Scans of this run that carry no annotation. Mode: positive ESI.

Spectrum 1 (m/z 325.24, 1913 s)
95.0861=3
97.1017=2
98.9847=100
109.1016=3
149.0232=2
161.0961=2
174.9921=17
195.1017=2

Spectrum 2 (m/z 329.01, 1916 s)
95.0860=4
97.1017=2
98.9846=100
109.1015=4
174.9920=10
176.9889=4
257.1421=4
275.1526=5
285.1730=2
295.1928=3
303.1829=2
311.1895=2
313.2043=13
313.2714=2

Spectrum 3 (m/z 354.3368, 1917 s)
57.0707=68
67.0550=35
69.0706=91
71.0863=62
81.0705=76
83.0861=100
85.1018=32
95.0860=89
97.1017=99
100.0761=28
109.1015=49
111.1171=48
114.0917=30
121.1014=43
123.1170=28
135.1169=48
149.1325=31
313.2045=32

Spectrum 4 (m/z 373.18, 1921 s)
111.0444=20
129.0547=26
268.2631=35
268.9773=13
275.1527=14
285.0093=100
285.1729=13
286.0096=34
287.0067=28
291.1251=11
299.0615=11
303.1831=13
313.2043=37
331.2146=16
343.0806=17
355.0696=17
356.0699=10
358.1049=13

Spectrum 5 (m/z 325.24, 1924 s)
95.0861=4
97.1017=2
98.9846=100
107.0495=5
109.1015=3
123.1169=2
149.0597=5
174.9921=15
195.1015=9
285.1734=3
303.1838=2
325.2365=2

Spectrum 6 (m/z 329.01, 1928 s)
95.0861=4
98.9846=100
109.1015=3
174.9921=10
176.9892=4
217.0479=2
257.1422=4
275.1526=5
285.1729=3
303.1830=2
313.2045=11
313.2726=2

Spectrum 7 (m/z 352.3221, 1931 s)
57.0707=48
67.0550=46
69.0707=54
71.0863=38
81.0705=88
83.0861=46
85.1018=18
89.0603=37
93.0705=17
95.0861=100
97.1017=36
107.0859=18
109.1016=60
121.1014=25
123.1171=33
135.1169=19
149.0232=18
311.1889=44

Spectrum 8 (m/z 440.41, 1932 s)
123.1170=6
133.0859=9
212.1434=8
227.1999=6
283.2629=29
284.2664=5
300.2894=16
313.2043=6
315.1566=10
321.2087=9
339.2201=21
340.3206=100
341.3238=25
352.1925=13
394.3002=15
410.2706=13
422.2919=6
440.4095=65

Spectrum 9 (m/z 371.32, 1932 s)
111.0444=11
129.0547=16
268.2630=22
268.9775=13
269.2666=4
285.0093=100
286.0095=27
287.0068=17
299.0612=8
299.1884=5
311.1885=4
313.2042=19
331.2148=9
343.0804=8
355.0694=20
356.0699=7
357.0672=5
358.1044=5

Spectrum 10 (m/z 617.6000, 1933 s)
175.1329=82
175.1482=24
223.1277=23
233.1743=43
239.1073=30
245.2265=63
263.2367=82
280.2624=24
303.3040=67
321.3153=70
322.3180=20
338.3410=100
339.3452=34
389.2511=22
447.2941=36
505.3324=41
563.3770=37
579.3484=23

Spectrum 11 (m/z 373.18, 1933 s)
111.0444=13
129.0547=16
268.2632=22
268.9774=13
269.2668=6
285.0093=100
285.1728=8
286.0094=30
287.0068=25
299.0614=9
303.1835=8
313.2043=29
314.2075=6
331.2142=12
343.0809=8
355.0697=16
356.0699=8
358.1052=6

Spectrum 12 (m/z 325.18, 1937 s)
95.0860=3
97.1016=2
98.9846=100
109.1014=3
123.1171=2
149.0232=2
161.0960=2
174.9920=15
285.1732=2
303.1835=2

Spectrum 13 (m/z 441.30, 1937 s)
123.1170=6
283.2627=33
284.2664=8
293.1785=4
300.2893=18
301.2927=5
311.1888=11
313.2039=5
315.1560=6
321.2089=5
339.2201=12
340.3205=100
341.2355=19
341.3236=25
352.1907=4
359.2466=6
394.2987=7
441.2966=38

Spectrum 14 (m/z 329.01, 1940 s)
95.0860=5
97.1017=2
98.9846=100
109.1015=4
123.1170=2
174.9921=10
176.9891=4
285.1732=3
295.1932=2
303.1838=3
311.1889=2
313.2045=13
313.2726=4

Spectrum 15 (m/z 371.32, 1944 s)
111.0444=16
129.0547=23
268.2631=31
268.9775=12
285.0093=100
285.1727=6
286.0095=27
287.0069=17
299.0613=9
299.1891=6
303.1839=6
313.2042=23
331.2148=10
343.0802=12
355.0694=19
356.0697=7
358.1045=8
369.2985=14

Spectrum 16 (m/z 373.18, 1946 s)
111.0444=14
129.0547=19
268.2631=21
268.9774=12
285.0093=100
285.1729=10
286.0096=36
287.0067=26
299.0612=10
299.1892=6
303.1838=10
313.2043=26
331.2141=10
343.0804=11
355.0697=18
356.0700=8
357.0670=7
358.1045=8

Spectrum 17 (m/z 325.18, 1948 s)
95.0861=4
97.1017=2
98.9846=100
109.1015=3
123.1170=3
149.0233=2
161.0960=2
174.9921=16
285.1732=2
303.1835=2

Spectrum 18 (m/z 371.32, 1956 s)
111.0443=14
129.0547=19
268.2632=26
268.9775=12
269.2664=6
285.0092=100
285.1730=8
286.0095=26
287.0067=17
299.0612=8
299.1887=5
303.1839=7
313.2043=23
331.2144=9
343.0805=9
355.0694=17
356.0702=7
369.2975=11

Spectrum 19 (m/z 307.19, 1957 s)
95.0860=4
98.9846=3
109.1015=4
113.0600=4
146.9964=4
149.0233=100
150.0267=10
157.0857=3
165.0069=4
177.0546=18
178.0575=2
191.0225=7
207.0327=3
209.0327=3
237.0277=4
259.2416=3
305.1559=7
305.3039=3

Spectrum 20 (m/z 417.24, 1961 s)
139.0502=7
149.0233=100
245.0687=6
285.1734=18
295.1932=11
297.2782=5
299.1893=9
303.1837=19
311.1888=7
313.2046=71
314.2076=16
317.1991=10
327.2200=14
331.2147=34
332.2187=7
333.2493=10
345.2308=7
397.4218=8

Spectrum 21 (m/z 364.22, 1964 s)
109.1016=6
111.1172=5
121.1014=4
123.1170=3
135.1168=5
149.1324=4
151.0966=6
198.0076=10
203.0525=4
232.0755=11
250.0862=3
253.1408=5
318.2098=30
319.2185=5
331.3357=3
336.2206=100
337.2249=22
364.2152=14

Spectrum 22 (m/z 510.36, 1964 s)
171.1009=11
172.0939=9
184.0733=100
185.0770=6
194.1064=5
223.1274=6
227.2002=6
252.1479=6
253.1407=10
255.2316=8
256.2634=7
313.2035=6
394.2990=22
410.2704=6
429.3194=22
430.3221=8
492.3445=9
510.3578=7

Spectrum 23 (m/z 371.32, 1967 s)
111.0444=10
129.0547=14
268.2632=19
268.9772=13
269.2667=4
285.0093=100
285.1724=4
286.0095=27
287.0068=17
299.0615=9
303.1838=4
313.2043=17
331.2149=8
343.0806=6
355.0695=19
356.0698=7
357.0678=5
358.1042=5

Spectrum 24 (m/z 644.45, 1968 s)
233.1747=36
253.1412=15
283.2624=13
309.2030=100
313.2030=17
331.2117=16
336.2203=12
360.3224=12
389.2493=25
447.2907=34
463.2633=14
505.3352=32
521.3079=15
563.3750=26
579.3516=20
621.4175=32
622.4222=11
637.3930=18

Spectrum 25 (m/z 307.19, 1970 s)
95.0860=3
100.9914=4
113.0600=5
146.9965=7
149.0233=100
150.0266=9
157.0858=3
158.0893=3
165.0070=9
173.0120=3
177.0547=18
183.0176=3
191.0225=13
209.0329=4
237.0278=6
259.2419=3
305.1564=6
305.3040=3

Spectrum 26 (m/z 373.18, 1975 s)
111.0444=16
129.0547=20
268.2633=33
268.9773=13
269.2674=7
285.0093=100
285.1735=16
286.0096=35
287.0068=28
299.0608=8
303.1837=14
313.2045=33
331.2144=15
343.0807=14
355.0696=18
356.0700=10
357.0670=7
358.1046=9

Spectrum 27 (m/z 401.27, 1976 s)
283.2627=64
284.2660=11
293.1783=9
295.1934=18
296.2945=29
299.1888=32
311.1891=20
311.2936=10
313.2045=100
314.2080=13
317.1992=22
331.2150=42
341.2360=18
373.0914=24
382.4041=8
388.1145=13
399.2195=9
401.2682=70

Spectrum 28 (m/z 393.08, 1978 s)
114.0917=8
149.0233=100
150.0266=11
167.0339=7
227.2006=4
336.2204=2

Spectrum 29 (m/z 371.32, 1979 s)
111.0444=13
129.0547=17
268.2631=22
268.9776=12
269.2664=6
285.0092=100
285.1728=6
286.0095=31
287.0068=18
299.0614=9
303.1835=6
313.2044=20
331.2143=9
343.0806=7
355.0695=19
356.0702=7
357.0681=5
358.1037=6

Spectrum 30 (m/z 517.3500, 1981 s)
155.0905=11
194.1063=17
203.1117=12
223.1271=25
252.1479=28
281.1690=15
299.0614=26
310.1904=15
313.2037=13
319.1938=15
348.2156=17
357.2076=19
377.2374=21
406.2599=12
435.2800=11
505.3332=12
515.3965=13
517.3550=100

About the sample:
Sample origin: Theonella swinhoei
Instrument: Q Exactive
Preparation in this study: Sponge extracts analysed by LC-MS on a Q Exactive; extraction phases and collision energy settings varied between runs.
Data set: Theonella swinhoei (white chemotype)
MassIVE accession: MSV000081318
